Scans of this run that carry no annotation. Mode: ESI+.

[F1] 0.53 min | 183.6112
m/z:
89.9429,90.9470,97.9657,103.9390,106.9430,113.9674,118.9440,126.9686,130.9631,131.9765,140.1037,140.9932,141.9595,150.9750,155.1150,159.9454,159.9707,177.9791
int:
9,9,24,8,9,9,9,8,20,25,11,8,57,17,8,9,100,16

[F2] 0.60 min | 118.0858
m/z:
95.0104,118.0860
int:
11,100

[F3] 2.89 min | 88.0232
m/z:
78.0000
int:
100

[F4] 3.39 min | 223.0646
m/z:
111.9858,118.9796,119.0801,122.0990,146.9406,149.9868,158.0268,163.9927,168.9044,168.9983,186.9945,192.9983,195.9696,196.9812,198.9890,201.8739,206.0834
int:
66,59,63,94,100,100,69,66,56,66,75,75,78,78,59,53,63

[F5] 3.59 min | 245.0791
m/z:
86.0605,98.0522,120.0794,124.0840,127.0075,141.0378,143.0022,154.0733,158.9913,167.9980,172.1176,195.0213,212.1456,221.0570,227.9674,242.0105,243.0496,245.0788
int:
7,11,13,10,9,14,8,10,9,8,9,8,8,10,11,8,10,100

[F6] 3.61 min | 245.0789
m/z:
120.0772,121.0872,137.9057,153.0699,154.0734,158.0240,171.0705,181.0948,202.1349,203.0228,210.9471,214.9111,219.0133,223.0121,224.0844,241.0757,245.0819
int:
8,9,5,6,8,7,3,4,6,5,7,6,11,5,6,5,100

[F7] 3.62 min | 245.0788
m/z:
98.0630,120.0817,154.0415,154.0749,154.8850,166.9621,172.1084,180.9891,191.1463,211.1364,215.0227,220.8121,231.0013,232.0736,234.1135,237.1015,245.0754
int:
13,14,5,18,7,11,8,9,9,5,6,7,8,11,9,16,100

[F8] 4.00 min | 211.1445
m/z:
80.9455,86.0983,87.0618,87.0992,97.0994,98.0589,99.0625,109.0302,114.0909,131.0594,154.0709,155.1499,183.1525,184.1486,188.0170,194.1227,202.9916,211.1463
int:
4,10,6,8,4,13,9,5,7,5,7,5,17,3,5,6,3,100

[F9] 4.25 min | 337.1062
m/z:
157.9938,164.0265,177.0104,200.0134,201.0156,244.9497,253.9482,261.0691,276.0244,277.0037,277.1173,293.0573,297.0887,307.8074,315.0851,317.1154,331.1090,337.1079
int:
7,9,7,8,5,6,10,7,8,6,7,7,6,8,8,11,6,100

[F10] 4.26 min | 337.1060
m/z:
90.9737,112.0478,177.0215,213.0030,219.0211,265.0267,268.0991,271.0632,279.8477,291.0515,291.1292,313.0975,317.1598,319.0854,324.1723,331.2295,332.9230,337.1049
int:
8,10,9,12,7,9,7,8,11,13,7,7,7,9,10,8,9,100

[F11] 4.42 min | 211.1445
m/z:
86.0946,98.0486,114.0972,124.9900,132.8863,138.1299,150.9705,154.0723,166.1453,168.1182,178.2321,183.1460,211.1465
int:
11,7,13,2,3,9,3,7,6,4,8,2,100

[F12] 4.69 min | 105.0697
m/z:
79.0555,103.0605,105.0712
int:
24,21,100

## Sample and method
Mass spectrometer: maXis 4G
Study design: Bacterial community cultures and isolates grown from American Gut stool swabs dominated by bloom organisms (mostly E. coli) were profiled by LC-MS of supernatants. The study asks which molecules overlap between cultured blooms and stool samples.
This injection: run type: blank
Study: AMG Bloom Attack
